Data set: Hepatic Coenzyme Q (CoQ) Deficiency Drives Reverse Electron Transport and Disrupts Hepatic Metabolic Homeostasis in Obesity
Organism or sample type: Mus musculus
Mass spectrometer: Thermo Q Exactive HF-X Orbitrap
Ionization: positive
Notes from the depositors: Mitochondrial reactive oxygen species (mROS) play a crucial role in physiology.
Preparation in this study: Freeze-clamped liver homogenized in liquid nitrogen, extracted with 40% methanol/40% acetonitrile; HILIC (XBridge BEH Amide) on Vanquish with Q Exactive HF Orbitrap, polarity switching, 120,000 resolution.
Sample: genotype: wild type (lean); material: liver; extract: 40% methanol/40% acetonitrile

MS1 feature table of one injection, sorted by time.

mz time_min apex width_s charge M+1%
419.315 17.85 3.5e4 10 - -
316.188 17.85 2.9e4 79 - -
136.073 17.87 8.3e4 148 - -
441.298 17.87 3.4e4 10 1 27
147.931 17.92 3.1e4 123 - -
358.368 17.94 1.4e5 15 1 21
156.138 17.94 2.5e4 174 - -
152.127 17.94 1.7e4 141 - -
207.149 17.94 1.5e4 48 - -
233.201 17.99 2.3e4 28 - -
219.186 18.01 2.0e4 43 - -
149.931 18.06 2.9e4 107 - -
157.084 18.06 2.3e4 111 - -
261.110 18.08 2.1e4 78 - -
211.181 18.11 1.5e4 265 - -
251.056 18.18 1.6e4 85 - -
256.300 18.23 1.5e5 23 1 18
205.170 18.23 4.4e4 46 1 15
315.087 18.25 1.9e4 359 - -
148.112 18.25 1.5e4 81 - -
120.081 18.27 1.4e5 91 1 8
165.139 18.27 6.2e4 91 - -
191.154 18.30 7.4e4 148 1 16
177.139 18.32 1.4e5 198 1 12
278.903 18.32 3.1e4 98 - -
134.097 18.42 2.3e4 178 - -
619.527 18.44 2.5e4 20 1 51
400.887 18.47 1.5e4 78 - -
647.559 18.54 3.9e4 29 1 48
242.973 18.59 3.3e4 95 - -
150.128 18.59 1.6e4 157 - -
194.079 18.68 2.8e4 128 - -
142.123 18.85 4.2e4 265 - -
304.899 18.85 2.0e4 94 - -
180.175 18.85 1.5e4 116 - -
195.073 18.90 1.6e4 26 - -
144.950 18.92 1.8e4 38 - -
264.955 18.97 2.0e4 85 - -
256.070 18.99 9.2e4 114 - -
222.893 18.99 2.1e4 41 - -
148.095 18.99 1.6e4 152 - -
267.885 19.01 3.5e4 36 - -
328.988 19.01 2.7e4 54 - -
164.991 19.01 2.2e4 89 - -
322.910 19.01 2.1e4 100 - -
759.573 19.01 1.5e4 64 - -
242.054 19.04 4.1e4 87 1 16
147.978 19.04 2.2e4 36 - -
104.959 19.04 2.0e4 41 - -
324.846 19.06 1.4e5 56 1 7
210.899 19.06 1.4e5 71 - -
212.897 19.06 1.3e5 71 - -
240.056 19.06 9.2e4 108 - -
345.002 19.06 4.7e4 59 - -
194.886 19.06 4.6e4 67 - -
145.014 19.06 2.1e4 35 - -
195.173 19.06 1.9e4 15 - -
367.871 19.06 1.6e4 48 - -
356.818 19.06 1.5e4 36 - -
322.847 19.08 1.1e5 55 - -
162.993 19.08 4.6e4 101 - -
265.887 19.08 4.3e4 36 - -
229.034 19.08 3.2e4 64 - -
220.895 19.08 2.4e4 46 - -
196.884 19.08 1.6e4 41 - -
227.035 19.10 6.9e4 65 - -
171.993 19.10 2.4e4 48 - -
330.986 19.10 2.1e4 64 - -
122.970 19.13 1.7e4 184 - -
214.895 19.15 3.3e4 62 - -
758.570 19.15 2.4e4 103 - -
365.872 19.18 2.8e4 52 - -
295.098 19.18 2.7e4 72 - -
363.874 19.18 2.3e4 38 - -
157.170 19.18 1.6e4 24 - -
192.888 19.20 5.5e4 62 - -
144.951 19.20 2.1e4 36 - -
278.938 19.22 5.6e4 59 1 12
343.004 19.22 4.8e4 67 - -
706.586 19.24 2.7e4 104 - -
413.778 19.24 1.6e4 48 - -
195.172 19.24 1.6e4 49 - -
240.181 19.27 4.7e4 98 - -
129.052 19.32 4.3e4 156 - -
154.947 19.32 2.9e4 105 - -
705.583 19.36 5.3e4 112 - -
168.946 19.36 4.0e4 217 - -
147.931 19.41 3.2e4 26 - -
152.949 19.46 6.1e4 164 - -
149.931 19.48 3.3e4 21 - -
111.922 19.48 1.6e4 99 - -
700.627 19.60 4.8e4 125 1 48
241.032 19.96 2.0e4 124 - -
742.657 20.04 1.9e4 126 - -
153.139 20.04 1.5e4 79 - -
274.910 20.19 1.7e4 117 - -
192.138 20.22 2.6e4 23 - -
238.964 20.29 1.5e4 112 - -
196.181 20.31 5.7e4 28 1 14
741.654 20.37 3.3e4 154 - -
